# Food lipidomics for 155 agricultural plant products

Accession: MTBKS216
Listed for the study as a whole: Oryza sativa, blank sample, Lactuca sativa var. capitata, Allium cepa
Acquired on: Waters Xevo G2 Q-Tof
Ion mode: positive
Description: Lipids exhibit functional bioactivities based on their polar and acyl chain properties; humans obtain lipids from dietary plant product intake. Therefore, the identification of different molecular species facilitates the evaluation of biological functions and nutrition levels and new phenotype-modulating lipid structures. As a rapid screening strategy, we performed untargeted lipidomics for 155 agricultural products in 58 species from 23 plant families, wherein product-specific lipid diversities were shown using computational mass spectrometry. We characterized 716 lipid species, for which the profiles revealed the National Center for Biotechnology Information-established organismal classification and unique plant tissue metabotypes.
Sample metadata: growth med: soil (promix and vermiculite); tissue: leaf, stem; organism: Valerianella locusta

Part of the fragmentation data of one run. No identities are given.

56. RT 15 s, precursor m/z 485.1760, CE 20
485.1789 (100), 418.1134 (2), 389.1133 (2), 384.1089 (3), 383.1130 (40), 383.0489 (7), 382.1103 (5), 381.1044 (2), 289.1987 (3), 254.1440 (2), 249.1077 (8), 231.1317 (3), 222.0559 (4), 201.0444 (3), 183.0368 (2), 181.0875 (2), 163.0797 (2), 133.0577 (3)

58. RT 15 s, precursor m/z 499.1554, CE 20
499.1507 (40), 453.1343 (20), 437.1289 (100), 397.1131 (11), 383.1349 (11), 383.1017 (28), 181.0938 (31), 181.0827 (42), 163.0773 (96), 163.0434 (21), 163.0336 (27), 147.0437 (12), 147.0359 (32), 135.0843 (36), 135.0761 (33), 117.0721 (54), 117.0615 (15), 105.0749 (15)

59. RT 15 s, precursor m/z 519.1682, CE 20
182.0869 (18), 181.0849 (100), 164.0759 (9), 163.0734 (69), 163.0394 (26), 155.0390 (8), 136.0822 (7), 135.0820 (43), 135.0707 (15), 133.0664 (15), 121.0659 (15), 117.0721 (44), 115.0422 (11), 111.0404 (11), 109.0173 (15), 107.0902 (9), 107.0841 (17), 105.0676 (8)

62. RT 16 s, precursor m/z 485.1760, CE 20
485.1780 (100), 396.8481 (1), 385.1107 (3), 384.1106 (6), 383.1049 (40), 381.0909 (1), 341.2028 (2), 269.1389 (1), 199.0715 (2), 159.0260 (1), 151.1043 (2), 146.0350 (1), 143.0894 (2), 134.0603 (1), 133.1022 (2), 125.0253 (3), 117.0483 (1), 105.0702 (1)

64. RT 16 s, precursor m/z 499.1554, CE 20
435.1190 (19), 382.1140 (84), 184.0789 (29), 181.0921 (29), 181.0823 (71), 163.0873 (19), 163.0757 (100), 163.0330 (31), 147.0465 (29), 143.0303 (23), 142.0777 (24), 135.0908 (21), 135.0792 (38), 125.0290 (28), 117.0720 (99), 107.0878 (28), 107.0483 (18), 105.0659 (23)

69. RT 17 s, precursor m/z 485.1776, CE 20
485.1803 (100), 483.1733 (2), 385.1132 (5), 384.1234 (5), 384.1103 (3), 383.1184 (16), 383.1003 (10), 381.1164 (2), 367.1435 (2), 331.6713 (1), 270.8584 (1), 171.0847 (6), 162.0669 (2), 151.0747 (1), 146.0691 (2), 134.0350 (1), 109.0276 (2), 105.0688 (2)

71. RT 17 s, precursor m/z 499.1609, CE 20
495.2971 (16), 453.1387 (15), 385.1017 (14), 383.1046 (17), 248.0878 (14), 181.0864 (100), 163.0779 (23), 163.0697 (35), 163.0451 (16), 147.0906 (14), 145.0630 (38), 143.0350 (34), 135.0801 (23), 133.0644 (16), 117.0722 (26), 111.0478 (14), 107.0847 (49), 107.0484 (14)

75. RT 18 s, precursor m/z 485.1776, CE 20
485.1807 (100), 385.1410 (2), 385.0924 (2), 383.1909 (2), 383.1056 (53), 382.1220 (6), 369.1381 (2), 308.8376 (2), 273.1130 (2), 231.1329 (2), 199.0164 (4), 193.1653 (2), 163.0818 (2), 163.0366 (3), 152.0695 (2), 147.0787 (5), 147.0484 (2), 129.0755 (2)

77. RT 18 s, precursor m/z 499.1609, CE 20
384.3741 (10), 383.1099 (9), 383.0947 (14), 305.0912 (13), 249.0320 (17), 181.0880 (23), 181.0769 (15), 164.0893 (8), 163.0745 (100), 163.0359 (16), 151.0721 (8), 137.0390 (8), 135.0805 (54), 135.0488 (12), 123.0429 (9), 117.0725 (16), 115.0634 (9), 107.0841 (17)

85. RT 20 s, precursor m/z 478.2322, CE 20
279.1667 (5), 199.0988 (4), 182.0884 (16), 181.0849 (100), 180.0991 (4), 164.0800 (5), 164.0678 (4), 163.0746 (39), 145.0610 (5), 135.0892 (7), 135.0772 (20), 133.0618 (8), 117.0691 (19), 115.0445 (7), 107.0875 (11), 107.0795 (10), 107.0486 (6), 105.0725 (11)

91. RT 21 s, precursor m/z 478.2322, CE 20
279.1555 (9), 199.0995 (9), 182.1047 (3), 182.0899 (12), 181.0856 (100), 181.0553 (3), 164.0735 (3), 163.0770 (21), 163.0629 (17), 145.0665 (6), 145.0584 (3), 145.0475 (4), 135.0826 (26), 135.0684 (4), 133.0591 (3), 117.0672 (7), 115.0576 (4), 107.0885 (10)

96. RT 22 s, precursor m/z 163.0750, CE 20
120.0814 (37), 119.0832 (61), 117.0720 (100), 117.0614 (39), 117.0370 (35), 105.0748 (100), 105.0329 (35)
